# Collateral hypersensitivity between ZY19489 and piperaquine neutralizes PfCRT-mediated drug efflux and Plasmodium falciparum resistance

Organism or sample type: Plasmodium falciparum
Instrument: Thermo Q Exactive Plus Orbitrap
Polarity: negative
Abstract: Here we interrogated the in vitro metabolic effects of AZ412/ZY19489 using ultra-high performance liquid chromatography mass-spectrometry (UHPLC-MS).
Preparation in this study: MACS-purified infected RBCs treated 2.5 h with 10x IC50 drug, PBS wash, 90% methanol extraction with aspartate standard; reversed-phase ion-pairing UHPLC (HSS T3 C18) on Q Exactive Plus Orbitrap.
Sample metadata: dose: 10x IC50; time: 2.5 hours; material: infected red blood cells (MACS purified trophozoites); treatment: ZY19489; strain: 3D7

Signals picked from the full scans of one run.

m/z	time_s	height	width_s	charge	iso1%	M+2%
219.028	774	1.4e5	56	-	-	-
194.031	774	1.1e5	68	-	-	-
263.035	774	1.0e5	41	-	-	-
220.027	774	9.3e4	60	-	-	-
217.035	774	8.9e4	56	-	-	-
221.024	774	7.4e4	61	-	-	-
239.034	774	7.3e4	56	-	-	-
179.015	774	6.7e4	82	-	-	-
147.047	774	6.3e4	124	-	-	-
196.027	774	6.1e4	71	-	-	-
182.046	774	6.0e4	6	-	-	-
197.023	774	5.9e4	70	-	-	-
175.036	775	5.1e5	7	1	5	-
132.031	775	1.7e5	6	-	-	-
161.082	776	8.3e4	8	-	-	-
247.058	777	1.3e5	7	1	12	-
161.046	777	6.6e4	10	-	-	-
363.036	778	3.2e5	7	1	11	-
219.088	778	1.6e5	15	-	-	-
147.030	779	1.2e5	8	-	-	-
165.039	781	6.7e4	68	-	-	-
203.018	786	1.5e5	8	-	-	-
246.029	787	5.6e5	8	1	5	11
159.011	787	2.6e5	8	1	5	28
187.062	787	1.0e5	11	1	10	-
202.022	787	7.9e4	8	-	-	-
115.004	788	3.7e5	6	1	5	-
245.032	788	1.3e5	7	-	-	-
291.032	788	1.3e5	6	-	-	-
158.015	788	6.7e4	8	-	-	-
290.036	788	1.2e5	7	-	-	-
147.030	791	5.0e5	6	1	6	-
260.044	791	9.1e4	6	-	-	-
219.088	792	1.5e5	5	-	-	-
217.004	793	6.2e5	21	-	-	-
145.051	793	3.8e5	7	1	6	-
219.144	795	9.0e4	12	-	-	-
165.039	795	6.7e4	15	-	-	-
411.128	796	7.2e4	6	1	18	-
202.109	797	1.1e5	23	-	-	-
147.067	799	7.8e4	16	-	-	-
226.146	799	5.2e5	5	-	-	-
174.957	799	4.2e5	26	-	-	-
258.208	799	9.1e4	22	1	17	-
633.129	802	3.8e5	8	1	20	7
174.957	803	4.4e5	3	-	-	-
305.070	804	4.5e5	8	2	24	-
528.269	804	3.6e5	8	1	23	4
275.089	804	1.5e5	6	1	12	-
218.065	804	1.2e5	10	-	-	-
131.035	804	1.1e5	8	-	-	-
112.041	804	9.2e4	11	-	-	-
231.063	805	8.4e4	6	-	-	-
245.079	805	5.9e4	6	-	-	-
188.057	806	7.1e4	6	-	-	-
554.125	806	1.1e5	7	1	21	-
171.067	809	1.0e5	10	-	-	-
226.146	809	5.1e5	10	-	-	-
338.068	809	2.4e5	6	1	10	-
117.056	809	2.0e5	28	-	-	-
165.039	809	7.1e4	8	-	-	-
228.197	811	3.3e5	24	1	15	-
154.088	811	1.7e5	31	1	9	-
245.035	811	7.7e4	46	-	-	-
354.063	811	7.6e4	6	-	-	-
161.046	812	1.7e5	7	-	-	-
259.131	812	1.3e5	6	1	11	-
219.144	812	9.0e4	5	-	-	-
166.997	814	1.9e5	6	-	-	-
259.025	814	1.0e5	6	-	-	-
313.019	814	8.7e4	4	-	-	-
258.029	814	8.3e4	6	-	-	-
376.137	814	6.0e4	6	-	-	-
112.986	815	2.6e5	11	-	-	-
145.051	816	4.1e5	12	1	6	-
129.020	817	6.5e5	6	1	7	-
219.144	818	8.7e4	6	-	-	-
242.213	820	7.6e4	19	1	14	-
169.051	822	6.1e4	5	-	-	-
190.055	823	6.9e4	5	-	-	-
204.943	823	6.2e4	46	-	-	-
219.088	825	1.4e5	17	-	-	-
179.015	826	7.0e4	45	-	-	-
151.023	826	9.9e4	139	-	-	-
130.051	826	9.7e4	10	-	-	-
221.024	826	8.0e4	44	-	-	-
161.082	827	3.3e5	10	1	8	-
382.102	828	2.1e5	6	1	14	-
195.027	828	1.1e5	19	-	-	-
165.039	828	7.4e4	18	-	-	-
265.084	828	6.6e4	6	-	-	-
263.035	829	1.7e5	19	-	-	-
261.042	829	1.6e5	18	-	-	-
238.038	829	8.8e4	20	-	-	-
260.151	829	8.7e4	29	-	-	-
402.012	829	1.0e5	6	-	-	-
306.046	829	6.5e4	19	-	-	-
262.039	830	2.5e5	19	-	-	-
194.031	830	1.2e5	20	-	-	-
220.027	830	1.1e5	20	-	-	-
147.030	830	9.9e4	11	-	-	-
604.072	831	1.9e5	6	1	18	-
239.034	831	7.1e4	19	-	-	-
275.018	831	4.3e5	8	1	7	-
157.051	831	1.4e5	6	-	-	-
151.020	831	1.1e5	31	-	-	-
587.032	832	1.2e5	6	1	15	-
217.004	833	6.1e5	3	-	-	-
218.032	833	2.8e5	19	-	-	-
219.028	833	2.2e5	18	-	-	-
217.035	833	1.4e5	19	-	-	-
150.024	833	8.7e4	33	-	-	-
203.035	833	7.1e4	19	-	-	-
152.020	833	5.9e4	45	-	-	-
232.156	834	2.8e5	20	1	11	-
160.936	834	1.9e5	47	-	-	-
153.016	834	7.3e4	46	-	-	-
299.235	834	6.2e4	11	-	-	-
360.972	834	6.0e4	3	-	-	-
155.072	835	5.8e5	57	-	-	-
115.004	835	8.5e4	5	-	-	-
741.014	835	7.2e4	8	-	-	-
200.954	836	6.5e5	2	-	-	-
226.146	836	5.4e5	26	-	-	-
210.983	836	4.6e5	2	-	-	-
176.961	836	4.5e5	2	-	-	-
214.969	836	2.8e5	2	-	-	-
369.000	836	1.2e5	5	-	-	-
271.119	836	1.0e5	5	-	-	-
256.960	836	1.7e5	5	-	-	-
288.968	836	1.1e5	3	-	-	-
290.968	836	8.9e4	6	-	-	-
782.041	836	8.4e4	5	-	-	-
287.971	836	8.2e4	5	-	-	-
514.954	837	5.3e5	5	1	11	-
143.072	837	4.4e5	34	-	-	-
174.974	837	1.6e5	3	-	-	-
368.936	837	1.6e5	5	-	-	-
544.965	837	6.3e4	5	-	-	-
548.868	837	4.5e5	21	-	-	-
138.971	837	2.5e5	5	-	-	-
209.986	837	2.1e5	5	-	-	-
174.970	837	1.8e5	4	-	-	-
212.978	837	1.4e5	4	-	-	-
166.015	837	1.2e5	5	-	-	-
276.947	837	6.3e4	6	-	-	-
367.940	837	5.9e4	4	-	-	-
174.932	838	3.4e5	7	-	-	-
305.070	838	1.7e5	5	-	-	-
690.919	838	1.5e5	5	-	-	-
388.869	838	1.4e5	31	-	-	-
801.824	838	1.3e5	10	-	-	-
357.156	838	1.2e5	8	-	-	-
184.982	838	8.0e4	5	-	-	-
462.862	838	6.4e4	7	-	-	-
288.911	838	6.3e4	5	-	-	-
536.915	838	6.4e5	6	1	6	-
191.020	838	4.5e5	5	-	-	-
274.982	838	4.2e5	5	1	9	-
185.989	838	2.9e5	6	-	-	-
450.883	838	2.5e5	7	-	-	-
724.833	838	2.1e5	18	-	-	-
213.973	838	1.4e5	16	-	-	-
651.413	838	1.2e5	7	-	-	-
186.990	838	1.1e5	5	-	-	-
889.807	838	7.3e4	7	-	-	-
709.840	838	7.2e4	11	-	-	-
383.908	838	5.9e4	12	-	-	-
357.911	839	6.2e5	9	-	-	-
827.378	839	3.1e5	6	1	16	-
626.848	839	3.1e5	7	-	-	-
710.837	839	2.9e5	12	-	-	-
714.830	839	2.4e5	6	-	-	-
297.135	839	1.8e5	8	1	22	-
966.797	839	1.6e5	7	1	20	-
703.353	839	1.3e5	6	-	-	-
951.905	839	1.2e5	6	-	-	-
791.335	839	1.2e5	5	2	93	-
564.833	839	1.1e5	18	-	-	-
712.880	839	1.0e5	5	-	-	-
186.936	839	7.8e4	8	-	-	-
254.104	839	6.8e4	9	-	-	-
827.880	839	6.1e4	7	2	81	-
614.869	840	4.8e5	7	-	-	-
533.875	840	2.0e5	11	-	-	-
641.324	840	1.2e5	8	-	-	-
943.391	840	1.1e5	5	-	-	-
384.904	840	1.1e5	12	-	-	-
855.409	840	9.3e4	4	-	-	-
359.911	840	6.2e4	6	-	-	-
706.844	840	6.1e4	10	-	-	-
902.774	840	2.4e5	6	-	-	-
915.360	840	2.4e5	7	1	26	-
465.359	840	9.1e4	10	-	-	-
890.794	840	8.8e4	5	-	-	-
729.307	840	8.0e4	8	-	-	-
633.843	840	7.0e4	5	-	-	-
879.317	840	6.5e4	7	-	-	-
978.775	840	6.2e4	5	-	-	-
375.883	840	6.1e4	7	-	-	-
392.878	840	6.1e4	16	-	-	-
927.338	840	6.0e4	6	-	-	-
127.577	841	4.5e5	10	-	-	-
538.865	841	3.8e5	6	1	9	-
802.812	841	1.6e5	6	-	-	-
376.884	841	6.7e4	9	-	-	-
832.003	841	6.1e4	6	-	-	-
931.727	841	6.0e4	6	-	-	-
360.912	841	6.0e4	8	-	-	-
174.961	841	6.2e5	10	-	-	-
214.969	841	4.8e5	6	-	-	-
199.957	841	4.4e5	16	-	-	-
350.933	841	3.4e5	10	-	-	-
246.062	841	2.6e5	6	-	-	-
739.396	841	2.6e5	7	1	10	-
713.842	841	1.4e5	12	-	-	-
174.964	841	1.4e5	6	-	-	-
174.944	841	1.2e5	11	-	-	-
350.989	841	1.2e5	7	-	-	-
350.852	841	1.2e5	9	-	-	-
542.858	841	1.2e5	9	-	-	-
139.040	841	1.1e5	6	-	-	-
174.926	841	8.9e4	6	-	-	-
156.950	841	8.8e4	8	-	-	-
174.915	841	8.7e4	13	-	-	-
351.098	841	7.4e4	9	-	-	-
362.901	841	7.0e4	5	-	-	-
653.303	841	6.4e4	5	-	-	-
350.942	841	6.0e4	6	-	-	-
565.321	841	5.9e4	10	-	-	-
174.940	842	3.1e5	3	-	-	-
174.973	842	2.7e5	5	-	-	-
264.953	842	2.7e5	8	-	-	-
755.763	842	1.8e5	9	-	-	-
174.627	842	1.6e5	3	-	-	-
174.895	842	1.3e5	7	-	-	-
174.970	842	1.2e5	4	-	-	-
350.873	842	1.1e5	3	-	-	-
174.928	842	8.6e4	10	-	-	-
175.287	842	8.0e4	4	-	-	-
350.968	842	1.0e5	6	-	-	-
986.406	842	8.4e4	5	-	-	-
268.133	842	6.7e4	13	-	-	-
918.035	843	2.9e5	7	1	31	9
625.860	843	1.3e5	10	-	-	-
810.443	843	8.6e4	6	-	-	-
898.425	843	8.3e4	6	-	-	-
174.967	843	8.3e4	9	-	-	-
274.883	844	5.4e5	12	-	-	-
742.071	844	5.4e5	6	1	23	8
579.798	844	3.3e5	15	-	-	-
553.342	844	1.5e5	9	-	-	-
478.010	844	1.4e5	5	-	-	-
202.949	844	9.2e4	16	-	-	-
740.798	844	7.6e4	13	-	-	-
174.934	845	2.5e5	10	-	-	-
424.050	845	1.1e5	6	-	-	-
175.020	845	1.1e5	6	-	-	-
174.982	845	2.3e5	12	-	-	-
275.018	845	2.0e5	6	-	-	-
189.077	845	1.5e5	9	-	-	-
350.992	845	7.2e4	8	-	-	-
588.077	845	7.1e4	6	-	-	-
401.838	845	6.7e4	16	-	-	-
214.969	846	4.0e5	9	-	-	-
244.961	846	8.7e4	19	-	-	-
272.975	846	6.1e4	9	-	-	-
372.904	847	5.6e5	47	-	-	-
320.979	847	1.2e5	5	-	-	-
174.941	847	1.3e5	21	-	-	-
496.944	847	6.5e4	5	-	-	-
159.067	848	2.5e5	18	-	-	-
288.968	848	1.7e5	11	-	-	-
174.974	848	1.2e5	4	-	-	-
232.047	848	1.2e5	6	-	-	-
442.018	848	1.0e5	7	-	-	-
402.996	849	3.8e5	5	1	10	-
174.961	849	2.5e5	9	-	-	-
166.975	849	1.1e5	6	-	-	-
578.961	849	7.8e4	6	-	-	-
287.971	850	1.3e5	9	-	-	-
239.130	850	6.3e4	134	-	-	-
246.956	850	9.5e4	11	-	-	-
201.077	851	4.0e5	7	1	10	-
136.077	851	1.6e5	14	-	-	-
168.991	851	7.2e4	5	-	-	-
299.235	851	6.9e4	14	-	-	-
381.073	851	5.9e4	7	-	-	-
440.134	852	9.8e4	6	1	26	-
302.046	853	6.5e5	6	1	11	4
266.959	853	7.1e4	4	-	-	-
226.145	854	5.8e5	88	-	-	-
196.924	855	5.8e5	5	-	-	-
115.040	855	5.8e5	11	1	6	-
196.886	855	1.4e5	7	-	-	-
183.978	855	1.4e5	7	-	-	-
174.974	855	1.2e5	2	-	-	-
195.927	855	1.1e5	5	-	-	-
247.066	855	1.0e5	5	-	-	-
176.917	855	6.7e4	5	-	-	-
344.031	855	6.3e4	6	-	-	-
184.974	855	3.1e5	6	-	-	-
140.967	855	2.7e5	6	-	-	-
396.038	855	2.0e5	6	-	-	-
624.854	855	1.9e5	6	-	-	-
338.990	855	1.8e5	8	-	-	-
474.035	855	1.3e5	7	-	-	-
196.932	855	1.2e5	6	-	-	-
558.066	855	1.1e5	6	-	-	-
470.871	855	1.0e5	7	-	-	-
370.893	855	9.6e4	5	-	-	-
139.971	855	6.1e4	7	-	-	-
294.907	856	1.4e5	7	-	-	-
271.058	856	6.7e4	6	-	-	-
174.933	857	1.3e5	10	-	-	-
112.041	857	6.8e4	9	-	-	-
174.961	857	2.2e5	9	-	-	-
173.010	857	1.2e5	5	-	-	-
176.936	857	8.0e4	7	-	-	-
176.926	858	1.0e5	4	-	-	-
202.109	858	6.6e4	16	-	-	-
192.972	860	1.0e5	5	-	-	-
342.940	860	4.6e5	6	1	4	-
203.057	860	1.7e5	9	-	-	-
334.959	860	1.3e5	4	-	-	-
518.904	860	8.9e4	5	-	-	-
279.107	863	1.9e5	8	1	9	-
196.939	864	5.8e5	71	-	-	-
160.936	864	1.8e5	64	-	-	-
174.086	864	1.2e5	15	-	-	-
156.067	864	8.5e4	18	-	-	-
278.111	864	8.3e4	8	-	-	-
315.851	864	7.5e4	4	-	-	-
174.981	865	9.8e4	8	-	-	-
246.135	865	6.1e4	71	-	-	-
219.088	866	8.4e4	4	-	-	-
260.151	866	1.3e5	36	1	15	-
185.082	867	1.1e5	20	-	-	-
601.988	868	3.8e5	6	1	11	-
174.962	868	1.3e5	2	-	-	-
304.080	868	6.1e4	6	-	-	-
171.067	868	5.0e5	7	1	9	-
276.989	868	3.0e5	6	1	6	-
200.130	869	1.2e5	16	-	-	-
211.098	869	1.1e5	7	-	-	-
161.082	870	3.5e5	8	1	7	-
281.123	871	7.3e4	7	-	-	-
261.096	872	9.6e4	21	-	-	-
189.094	874	2.9e5	9	1	9	-
259.098	874	1.6e5	7	-	-	-
251.112	874	1.5e5	9	-	-	-
196.977	874	1.4e5	5	-	-	-
258.102	874	1.2e5	7	-	-	-
188.098	874	8.0e4	8	-	-	-
250.116	874	7.1e4	8	-	-	-
415.356	877	2.6e5	12	1	23	-
199.062	877	1.1e5	7	-	-	-
422.089	877	3.2e5	6	1	16	-
303.084	877	8.6e4	5	-	-	-
199.098	877	6.3e4	17	-	-	-
286.240	880	5.4e5	10	1	19	-
215.177	880	7.9e4	31	-	-	-
305.046	880	2.6e5	6	1	10	-
174.961	882	9.8e4	13	-	-	-
158.083	882	1.2e5	16	-	-	-
157.051	882	1.1e5	7	-	-	-
169.049	883	7.0e4	73	-	-	-
272.115	883	1.5e5	7	1	11	-
228.125	883	1.2e5	7	-	-	-
112.986	883	8.9e4	87	-	-	-
268.120	884	5.6e5	7	1	14	-
211.098	885	1.9e5	9	1	13	-
355.261	885	2.3e5	9	1	22	-
205.072	885	8.6e4	8	-	-	-
341.246	885	6.0e4	78	-	-	-
182.989	887	1.8e5	27	-	-	-
219.088	887	1.1e5	64	-	-	-
202.039	887	7.5e4	29	-	-	-
174.961	888	7.5e4	11	-	-	-
198.078	890	4.2e5	6	1	11	-
233.104	890	2.8e5	40	1	12	-
457.604	890	1.1e5	6	-	-	-
313.130	891	8.0e4	9	-	-	-
268.133	892	6.0e4	14	-	-	-
333.112	894	3.1e5	6	1	15	35
481.086	894	1.1e5	5	1	21	-
203.035	894	9.8e4	41	-	-	-
163.062	894	9.2e4	5	-	-	-
385.188	894	8.6e4	5	1	21	-
179.015	894	8.0e4	32	-	-	-
232.156	894	5.9e5	20	1	11	-
217.072	894	4.9e5	6	1	9	-
344.136	894	9.6e4	5	-	-	-
178.019	894	6.1e4	31	-	-	-
174.961	894	6.0e4	10	-	-	-
208.135	896	3.6e5	10	1	13	-
224.057	896	7.4e4	6	-	-	-
187.062	898	8.4e4	12	-	-	-
304.177	899	9.4e4	21	-	-	-
171.067	899	3.8e5	6	1	10	-
